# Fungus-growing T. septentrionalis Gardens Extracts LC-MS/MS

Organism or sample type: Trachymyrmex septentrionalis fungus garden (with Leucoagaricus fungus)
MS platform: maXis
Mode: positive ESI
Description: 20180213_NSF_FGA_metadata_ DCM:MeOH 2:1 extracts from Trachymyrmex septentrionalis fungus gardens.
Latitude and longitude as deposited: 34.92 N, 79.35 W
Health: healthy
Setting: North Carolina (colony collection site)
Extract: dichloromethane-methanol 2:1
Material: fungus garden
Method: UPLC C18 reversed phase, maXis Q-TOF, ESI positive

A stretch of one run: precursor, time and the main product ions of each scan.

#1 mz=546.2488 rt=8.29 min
151.1155:3 153.0722:2
174.1014:3 175.1133:19
189.1270:2 191.1402:5
216.1520:3 231.1740:100
232.1782:22 251.0459:13
267.1327:3 293.1726:5
323.1985:4 377.1852:4
379.2519:3 391.2745:3
396.1473:4 461.1812:3
490.1894:8 491.1870:3
533.3484:3 546.2479:23

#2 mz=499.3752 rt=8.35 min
107.0516:5 133.0981:5
135.0766:7 167.9911:9
191.1448:5 193.1549:5
204.1750:6 215.0435:5
216.1811:6 249.0480:22
250.0494:11 251.0455:26
300.0963:8 331.1340:7
332.1266:6 361.2593:6
377.1765:9 396.3958:5
482.3077:5 485.3390:9
497.3253:6 499.3746:100

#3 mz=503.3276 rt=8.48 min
107.0777:2 118.0824:2
131.0791:3 167.9935:5
168.9983:2 175.0167:3
208.0725:3 249.1306:2
251.0448:100 252.0489:18
253.0519:4 270.2572:3
277.1181:3 283.1513:2
354.2540:2 363.1661:3
374.3852:2 377.1867:17
378.1956:3 472.3438:2
475.3094:2 503.3311:4

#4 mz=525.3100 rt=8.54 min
95.0867:12 111.0094:9
154.0817:9 165.0913:9
167.9945:25 169.9856:10
173.1293:9 176.1452:13
190.9030:9 191.0892:7
252.1577:8 270.1858:10
291.1658:7 293.2156:9
351.1722:9 356.1125:9
399.1680:19 453.2702:13
514.8218:8 522.5930:14
523.4319:9 525.3088:100

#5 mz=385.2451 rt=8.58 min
102.0105:45 113.0797:5
118.9713:8 137.1276:4
160.1201:3 160.9550:3
160.9947:67 173.1196:4
217.0779:4 231.0990:5
248.2038:6 257.2710:6
259.1197:3 261.2575:4
273.1193:100 274.1005:5
274.1243:17 275.1182:5
277.1974:4 299.3062:4
354.2586:3 385.2460:55

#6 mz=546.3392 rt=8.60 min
124.0205:16 125.0219:14
132.0797:12 135.0791:12
151.0788:8 162.1060:6
167.9887:11 168.9967:9
191.1417:100 192.1512:10
199.9648:8 206.1014:96
207.1035:16 208.0061:6
251.0449:54 265.0626:7
363.1756:8 371.2012:21
377.1866:42 503.3293:14
544.4763:7 546.3396:20

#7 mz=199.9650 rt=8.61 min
108.0015:8 109.0089:5
123.0094:2 138.9467:2
138.9665:11 140.9697:3
155.0654:3 161.0865:4
165.9182:2 165.9767:52
166.9852:100 167.9867:20
168.9272:5 168.9790:15
169.1429:2 170.0996:2
199.9621:7

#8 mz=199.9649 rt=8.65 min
108.0029:7 109.0078:1
122.0046:3 124.0136:2
130.0391:3 135.0126:1
140.9672:1 162.0930:1
164.9705:1 165.9147:1
165.9787:47 166.9842:100
167.0500:2 167.9869:15
168.9844:3 183.9914:1
199.9650:9

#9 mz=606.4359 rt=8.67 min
167.9923:3 189.1271:4
192.0623:3 206.0775:2
234.1502:3 235.1334:4
258.1512:3 262.1418:4
276.1597:31 277.1624:7
280.1573:3 304.1548:28
322.1233:2 322.1635:100
323.1653:13 324.1964:2
388.2839:5 416.2812:3
434.2874:29 435.2884:6
546.4102:12 547.4063:3

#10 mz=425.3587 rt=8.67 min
128.1050:13 136.1139:13
138.0951:11 149.0955:13
166.1172:9 167.9958:17
184.0686:10 187.1117:10
191.1405:16 214.1641:12
238.0840:11 243.1382:11
259.2196:11 260.0165:14
289.1926:9 297.2575:11
316.0847:27 322.2675:14
345.3514:9 422.3678:14
423.4772:14 425.3571:100

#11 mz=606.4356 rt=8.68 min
167.9948:4 175.1100:3
190.1210:3 192.0677:4
217.1247:7 245.1166:4
258.1430:4 263.1293:4
276.1596:29 277.1610:5
281.1619:5 304.1548:22
306.1587:5 322.1645:100
323.1692:17 388.2924:4
416.2794:5 434.2882:26
435.2946:3 546.4103:7
547.4092:3 606.4300:8

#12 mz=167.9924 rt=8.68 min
103.0369:15 109.0092:15
111.0031:11 122.0100:27
123.0121:10 124.0188:15
126.0201:13 135.0121:86
136.0252:36 139.9770:9
165.9741:18 167.9915:100

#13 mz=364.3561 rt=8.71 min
95.0922:2 97.1025:2
114.0940:2 116.1061:2
119.0879:2 123.1152:3
124.1157:2 125.0921:3
129.0890:2 155.1455:2
163.1530:2 165.9777:24
166.9854:13 191.1519:2
199.9643:100 210.1997:2
226.2172:2 282.2823:4
284.2933:61 285.2924:4
338.3651:2 364.3542:24

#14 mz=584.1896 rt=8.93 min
109.1008:4 163.0321:100
164.0340:10 165.0289:4
185.0977:17 191.1407:4
222.2229:7 245.1091:24
246.1086:5 250.2149:6
282.1856:21 283.1899:6
307.1277:8 335.1216:19
336.1273:6 337.1333:8
373.1768:4 393.9756:5
417.2024:73 418.2006:21
419.1991:13 558.0083:12

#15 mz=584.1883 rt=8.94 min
149.0948:5 161.1326:7
163.0309:100 164.0343:8
165.1259:6 167.9905:8
185.1044:10 212.1238:5
222.2238:7 245.1105:22
282.1894:13 335.1219:33
336.1216:5 337.1241:8
397.1527:8 415.3070:5
417.2027:58 418.2009:10
419.1978:8 502.2762:11
558.0178:23 581.3691:9

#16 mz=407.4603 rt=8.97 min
95.0885:8 109.0998:7
127.0614:7 135.9996:7
137.0477:11 143.9615:5
152.1056:5 167.9931:100
169.9630:6 169.9943:8
170.9925:6 171.1565:6
223.1716:6 284.2974:9
295.2159:5 299.2287:7
323.2033:7 366.3632:10
367.3068:6 368.3774:6
391.2960:7 405.3216:8

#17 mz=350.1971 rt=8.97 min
97.1035:3 102.0298:2
117.0754:2 124.0162:1
135.0178:2 136.0227:2
140.1025:2 167.8049:2
167.9922:100 168.0436:2
168.9956:6 169.9906:9
247.1282:2 270.2771:11
299.3084:2 348.1765:1
348.2335:2 350.1949:12

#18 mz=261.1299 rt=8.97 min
105.0683:6 148.0728:8
155.0901:12 178.1528:8
179.0934:8 217.1338:9
261.1283:100

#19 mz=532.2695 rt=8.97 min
107.0845:19 109.0993:20
147.0863:28 150.1281:19
175.1473:20 178.1592:24
205.0999:22 209.1638:38
239.1422:30 251.0446:33
253.1553:24 260.0135:21
291.2427:31 292.2465:29
316.0793:24 336.7930:19
360.3263:23 366.0669:24
373.2919:22 399.3870:24
476.2024:34 532.2725:100

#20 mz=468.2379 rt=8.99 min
161.1301:2 167.9928:7
175.0139:2 175.1102:3
176.1172:2 189.1283:18
191.1420:20 192.1455:3
203.1440:2 222.1066:2
231.1731:4 245.1893:26
246.1884:5 260.0191:5
300.0509:9 301.0534:2
356.0704:3 356.1133:100
357.1159:18 358.1099:7
412.1776:2 468.2411:5

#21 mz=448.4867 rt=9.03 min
95.0845:14 150.0991:9
167.9936:100 173.0997:10
183.1150:9 201.0895:8
211.1447:9 219.1006:9
240.0724:8 256.1743:9
279.2046:11 279.2432:9
283.2012:8 284.2057:9
318.1497:10 368.2943:11
375.3053:8 377.2384:8
404.2406:28 418.2137:17
446.3520:15 446.4621:13

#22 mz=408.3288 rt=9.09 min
95.0874:25 95.0989:19
104.0647:21 109.1032:14
117.0661:16 135.1165:22
137.0234:14 137.0432:100
153.0365:21 159.1190:15
165.9677:20 166.9820:27
168.9998:15 173.1321:18
189.1280:15 196.1279:14
199.9619:46 256.1808:17
269.1567:14 366.3909:15
406.2186:20 406.4016:19

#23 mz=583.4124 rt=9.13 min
109.0989:3 117.0720:2
123.1327:2 131.0827:3
149.0949:2 159.1138:4
173.1311:100 174.1352:10
185.1040:2 185.1308:14
186.1377:2 199.1477:2
241.1520:2 255.2088:9
256.2142:2 260.1714:2
301.2133:3 311.3144:2
331.9525:2 393.9672:2
558.0227:5 559.0117:2

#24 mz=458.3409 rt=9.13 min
95.0844:12 109.0987:9
137.0058:8 147.1217:10
151.0264:8 159.0856:7
167.9924:13 175.0612:6
181.1046:6 201.1641:9
205.1818:6 208.1123:6
220.1099:100 221.1158:25
247.0696:6 283.2106:6
289.1888:7 291.0031:6
359.1723:6 375.2506:23
376.2531:14 396.3089:6

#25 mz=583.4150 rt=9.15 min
97.1041:9 131.0783:8
133.0972:8 133.1633:9
134.0730:8 149.0912:10
159.1143:17 173.1315:100
174.1320:22 185.1291:19
187.0738:9 187.1463:11
203.1419:10 217.1926:12
243.0858:9 271.1401:9
310.3091:8 311.2888:9
352.9355:8 558.0209:25
581.3000:12 583.4150:13

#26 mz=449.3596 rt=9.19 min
95.0866:16 108.0793:13
110.1064:13 129.0720:20
154.1562:15 157.0999:17
159.1122:15 167.9989:32
191.1831:12 196.1130:16
221.1559:12 224.1459:100
238.1604:17 247.2456:12
281.2178:46 282.2188:27
286.1627:14 337.2274:17
367.3853:14 379.2549:12
423.2980:12 449.3635:84

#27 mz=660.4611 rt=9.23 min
121.1028:39 123.1139:29
161.1291:31 167.9948:55
173.1304:24 175.1483:28
188.1460:17 205.1168:18
225.0903:43 247.1620:17
251.1118:18 257.2252:100
303.2369:25 304.2378:23
357.1845:20 365.3582:18
393.3395:20 552.3558:21
563.4907:21 623.4329:18
657.4754:20 660.4609:47

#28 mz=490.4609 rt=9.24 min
95.0833:1 109.0999:2
121.0977:2 125.0921:2
133.1001:2 137.0419:1
167.9939:2 182.1893:23
189.1657:2 210.1289:2
234.2171:2 252.2304:11
253.2335:3 266.2837:2
284.2932:100 285.2973:12
364.3580:5 365.3582:3
408.3696:2 420.4167:44
421.4241:12 490.4573:11

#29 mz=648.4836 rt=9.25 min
190.1221:83 235.1365:25
240.1458:22 245.1136:50
246.1169:25 257.2264:23
276.1544:53 286.1423:95
287.1520:32 297.0441:23
303.2309:30 304.1517:100
322.1667:62 332.2243:26
350.1588:62 378.2233:95
406.2248:92 434.2926:38
462.2944:27 490.3524:22
518.3426:29 536.3453:22

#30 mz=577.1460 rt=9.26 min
159.1174:5 165.9764:8
173.0971:3 173.1317:3
187.1115:77 188.1150:6
201.1611:6 215.1773:16
229.1600:8 243.1734:36
244.1783:8 251.0454:6
261.1293:7 340.0774:2
354.0974:17 355.0999:5
356.0939:3 382.1656:9
410.1611:100 411.1657:29
412.1589:10 577.1488:25

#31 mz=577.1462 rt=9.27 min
159.1141:3 165.9766:6
167.9901:3 173.1312:4
174.1030:2 187.1101:71
188.1152:8 201.1234:3
201.1623:5 215.1784:11
229.1559:4 243.1743:41
244.1758:7 251.0448:3
261.1289:6 354.0956:20
355.0996:3 382.1652:8
410.1585:100 411.1591:23
412.1553:7 577.1484:13

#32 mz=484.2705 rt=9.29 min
105.0206:10 129.0737:19
142.1179:19 144.0859:11
149.0961:28 163.1146:12
166.9917:12 167.9971:17
176.1075:10 191.1420:96
192.1495:11 192.1845:12
195.1374:15 208.1141:34
260.0246:16 265.2170:12
305.2261:11 316.0801:28
321.2549:11 410.2096:15
428.2096:55 484.2734:100

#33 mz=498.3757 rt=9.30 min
97.0658:12 109.0059:9
117.0755:11 129.0685:44
137.0420:100 137.0938:14
156.0195:9 160.0981:12
169.9898:9 175.0217:9
196.1712:10 207.1144:89
208.1033:9 219.2093:9
241.0981:20 253.2564:9
335.2559:11 357.1879:12
448.4156:10 457.3896:13
496.3412:9 496.4398:10

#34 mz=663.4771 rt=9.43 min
119.0812:26 121.0983:24
123.1138:26 133.1002:55
135.1159:40 147.1161:66
159.1163:28 173.0593:30
187.0742:91 189.1623:55
199.0724:27 199.1445:32
203.1814:42 215.1766:30
225.0923:56 227.1078:100
251.1090:35 259.2404:51
267.1391:30 295.2053:33
319.1677:93 661.4665:52

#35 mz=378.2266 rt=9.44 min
107.0834:4 167.9490:2
167.9925:100 168.9951:22
169.9874:8 195.1134:3
205.1012:2 215.1297:3
231.0750:3 234.1108:2
247.1346:3 253.1020:2
254.1033:4 293.2442:3
295.1278:1 298.3083:7
320.6611:3 336.3575:3
362.3758:2 376.2698:2
376.3605:4 378.2285:5

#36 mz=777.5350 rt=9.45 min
101.0947:4 105.0687:4
117.0871:4 137.1310:3
147.1127:4 177.1180:4
215.1625:4 231.1130:3
281.0641:3 293.2047:3
429.0899:4 429.2760:3
441.1428:4 455.3065:3
593.3769:4 605.5416:4
719.5093:3 774.5095:6
775.4583:4 775.5054:3
775.8071:10 777.5397:100

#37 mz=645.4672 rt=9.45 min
111.0807:40 135.0818:50
145.0990:41 147.1131:92
185.1246:50 191.1405:74
193.0490:74 201.1729:51
211.0606:66 213.0789:39
215.0460:100 225.0928:71
247.0702:48 267.1751:41
319.1669:94 363.1766:71
364.3557:49 466.2708:50
535.3329:42 587.4340:90
601.3393:45 605.4372:51

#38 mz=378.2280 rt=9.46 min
95.0836:7 99.0439:8
114.1263:5 167.9909:100
168.0432:7 168.9923:8
169.9903:2 256.2541:3
277.1840:6 298.3054:4
321.2369:3 334.1713:4
376.2527:6 376.2782:5
378.2229:4

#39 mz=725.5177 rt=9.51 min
111.1123:10 228.0861:12
234.1454:17 247.2035:11
252.0868:11 262.1438:41
263.1433:10 280.1545:13
308.1477:24 309.1560:15
322.1985:17 452.3354:13
483.2946:44 484.2989:11
512.3536:11 626.5162:11
642.8917:12 680.5244:13
723.4135:18 723.4780:21
723.6467:12 725.5168:100

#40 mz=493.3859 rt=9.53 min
151.0877:4 163.1071:4
167.0886:4 167.9910:4
201.2259:4 223.1314:5
227.1810:4 269.1360:34
270.1384:4 318.7946:7
319.7941:4 328.3000:4
329.2053:4 340.2975:4
361.7858:4 363.7899:7
381.2612:100 382.2601:14
439.8138:3 473.4467:4
491.4505:6 493.3854:74

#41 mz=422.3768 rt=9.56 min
106.0645:1 120.0811:1
134.0954:12 135.1013:1
148.1093:5 149.1158:1
154.0629:1 162.1303:1
167.9918:1 173.1284:1
296.2348:1 306.2208:1
322.2494:1 324.2572:1
336.2683:8 337.2766:5
338.2816:1 338.3423:1
350.2876:1 351.2888:1
422.3783:100

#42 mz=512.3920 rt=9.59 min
109.0948:11 129.0680:50
130.0710:12 130.0853:8
136.0301:10 137.0414:66
167.9966:10 175.0590:12
189.1613:12 193.1169:8
202.0777:9 205.1987:10
207.1163:100 208.1229:15
219.1397:9 233.0985:8
241.1077:17 277.0361:9
344.1609:9 371.2540:9
483.0478:10 483.3806:31

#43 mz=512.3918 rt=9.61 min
105.1107:9 129.0657:17
137.0415:100 137.1293:8
163.0568:11 175.1128:10
191.1400:8 204.9855:7
205.1089:6 207.1143:71
229.1239:7 241.0991:13
242.1068:7 254.2529:10
281.3248:10 294.2788:6
411.2643:7 469.4147:7
470.3452:8 483.3826:20
509.2205:7 510.4089:7

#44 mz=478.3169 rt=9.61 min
98.9869:5 99.0280:8
117.0680:8 167.9924:100
168.9960:24 169.9907:7
183.1119:6 215.1415:5
218.0744:6 222.0351:7
258.1882:6 264.0944:7
268.1065:5 270.2290:5
278.2185:5 321.2236:5
325.2924:5 460.3023:23
461.2975:7 461.3672:5
476.3603:5 476.3956:5

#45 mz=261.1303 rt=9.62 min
105.0486:11 147.0811:5
162.1062:5 170.0940:8
189.1001:6 202.1335:5
217.0887:6 220.1039:3
243.1102:5 259.0272:3
261.1302:100

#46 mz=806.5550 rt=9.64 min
105.0676:3 157.1235:6
161.0943:3 183.1474:3
209.1279:4 214.1207:3
215.1879:4 275.1320:3
307.2015:3 318.1646:3
372.0135:3 459.1713:4
468.4274:3 590.3631:3
611.8616:3 638.2501:3
642.3891:3 803.5085:4
803.6218:5 804.0261:3
804.5803:5 806.5528:100

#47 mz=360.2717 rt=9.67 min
150.1240:14 176.0522:15
193.0019:8 315.1836:4
330.0925:6 360.2713:100

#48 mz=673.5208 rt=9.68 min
149.0939:3 167.9948:3
177.0537:3 177.0883:100
178.0895:6 193.1192:21
194.1202:4 249.1473:4
265.1764:21 266.1804:6
273.1074:4 337.2343:43
338.2361:12 362.3433:3
409.2990:3 425.3218:6
497.3874:8 498.3869:3
575.4981:2 670.4710:4
671.3869:2 671.4540:3

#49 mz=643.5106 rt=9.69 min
177.0880:100 178.0897:9
179.0963:3 191.0176:3
191.1052:2 193.1187:44
194.1222:9 209.1563:3
225.1301:2 247.0690:3
249.1482:2 265.1812:5
310.1403:2 337.2360:44
338.2336:7 353.2621:3
364.3590:2 497.3818:16
498.3781:5 504.2587:2
640.4636:3 641.4604:4

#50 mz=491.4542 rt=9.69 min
98.9792:5 102.0872:5
135.0106:4 135.0454:4
135.1788:4 151.1440:4
163.0588:3 167.9577:4
167.9974:7 168.9968:4
241.1600:4 253.1915:4
274.8136:4 284.2928:100
284.3341:4 285.2954:36
316.7854:4 336.7974:5
361.7910:5 366.3708:54
367.3746:15 489.3963:7

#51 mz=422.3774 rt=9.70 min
148.0861:2 148.1112:2
150.1339:2 163.1275:4
167.9881:2 179.1788:2
219.1148:2 219.2161:2
240.2310:2 250.1549:3
256.2617:100 257.2589:3
274.2412:2 294.1927:3
336.2146:2 336.2680:7
337.2793:2 340.3653:5
351.3097:2 420.3664:2
420.4165:4 422.3800:52

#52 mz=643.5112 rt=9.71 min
125.0831:4 151.0885:3
177.0880:100 193.1167:50
194.1187:9 207.9900:3
209.1490:8 247.0699:6
250.1443:5 281.1763:3
337.2335:52 338.2341:9
346.0115:3 353.2694:6
409.3086:5 497.3784:16
497.4467:4 498.3849:8
640.4026:4 640.7274:3
641.3987:3 643.5022:3

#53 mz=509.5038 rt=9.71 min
131.0841:13 133.1004:10
137.1286:14 163.0035:11
194.0758:16 207.1163:15
226.2317:14 233.1908:10
234.1880:12 243.2384:12
252.2340:13 254.2471:100
255.2531:39 261.2180:12
281.2923:20 282.2764:82
287.2764:14 293.1691:13
364.3707:11 413.3054:12
469.3269:13 507.3723:11

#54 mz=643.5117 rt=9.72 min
105.0319:6 147.0910:5
166.0928:5 177.0878:100
178.0841:8 185.0074:5
193.1189:40 194.1415:6
219.1848:7 227.0978:5
245.1096:8 249.1514:5
337.1497:5 337.2346:43
338.2358:13 353.2745:10
497.3889:22 504.2729:8
505.2846:7 593.3635:5
641.3427:6 641.5591:7

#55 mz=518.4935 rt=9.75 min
95.0902:5 105.0695:4
117.0668:2 119.0850:3
121.0994:3 130.1206:3
147.1241:3 163.1400:3
182.1878:23 252.0520:3
252.2313:15 253.2349:4
284.2982:3 297.1422:3
312.3242:100 313.3266:37
314.3214:3 448.3926:4
448.4463:62 449.4495:20
450.4545:7 518.4915:12

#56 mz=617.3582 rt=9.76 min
133.0824:17 162.1353:19
203.1468:19 219.1773:100
220.1842:18 307.0734:14
307.1297:14 335.0832:15
336.1032:17 349.1198:14
351.1288:43 364.3499:14
370.4084:25 394.1098:16
417.1158:18 491.1778:18
504.1310:14 540.0019:19
569.2925:34 577.2232:15
592.4027:18 615.4518:17

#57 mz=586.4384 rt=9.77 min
97.0965:5 212.1525:6
212.1715:5 268.1436:6
281.0634:6 306.1225:8
360.3510:5 362.1850:26
363.2588:5 418.2502:43
419.2607:12 474.3115:100
474.3971:6 475.3174:52
530.2808:6 530.3691:38
530.4139:6 530.6033:6
531.3753:28 558.0102:11
559.0254:7 586.4471:5

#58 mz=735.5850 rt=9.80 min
145.0651:14 158.1228:14
163.1098:51 173.1323:14
280.1190:16 297.1424:21
364.2727:15 391.2552:100
392.2616:16 411.2817:20
493.4341:15 521.3981:42
530.3191:14 539.4120:18
540.4139:18 572.3231:16
624.4636:26 731.6237:16
732.4213:32 732.4681:20
732.6292:17 733.4134:19

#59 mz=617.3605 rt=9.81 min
113.0574:12 133.0848:18
215.0935:14 219.1736:100
220.1760:31 223.1093:13
259.1765:21 291.1233:17
293.1202:16 334.1229:14
335.0872:14 351.1212:23
352.1315:32 375.2859:18
449.1646:14 449.4639:13
453.1530:13 475.1684:14
609.8441:12 615.4744:12
615.5734:13 617.3632:14

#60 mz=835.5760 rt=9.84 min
152.0747:5 152.1480:5
157.1236:4 206.1387:6
215.1675:7 235.1509:4
244.9544:4 293.1946:6
314.1965:4 344.1154:4
348.1258:4 353.2240:4
355.2086:5 371.2391:4
396.4435:4 441.4016:4
462.7743:7 469.3052:4
563.0660:4 575.4241:4
834.0740:4 835.5709:100

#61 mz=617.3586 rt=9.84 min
151.0807:14 163.1063:15
187.1144:14 219.1756:100
220.1801:38 243.1817:14
310.3105:23 321.1194:14
333.1169:29 334.0948:13
336.1189:31 351.1286:17
383.3086:17 446.2815:14
501.4855:14 517.3911:19
540.0027:14 564.3801:16
569.3112:14 573.4570:18
615.4497:14 615.4895:18

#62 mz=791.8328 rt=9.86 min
95.0884:12 105.0659:4
121.1014:5 194.9999:4
217.0987:6 217.1214:3
261.2629:4 289.9797:3
292.1134:4 312.1668:4
335.0795:4 344.1063:3
362.3279:4 396.4182:100
397.4167:16 402.9813:3
507.2475:4 524.9920:5
605.4647:4 618.4363:4
789.4932:4 789.5831:8

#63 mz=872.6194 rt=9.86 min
125.0840:4 145.1012:5
220.0458:3 271.1499:5
287.1007:5 290.1786:10
306.1812:4 309.2918:4
322.2202:4 362.1633:11
374.1958:3 757.5585:4
760.4977:6 771.4802:4
810.5840:4 812.5923:10
813.6342:4 831.5978:5
836.0886:6 862.2122:4
870.5960:13 872.6179:100
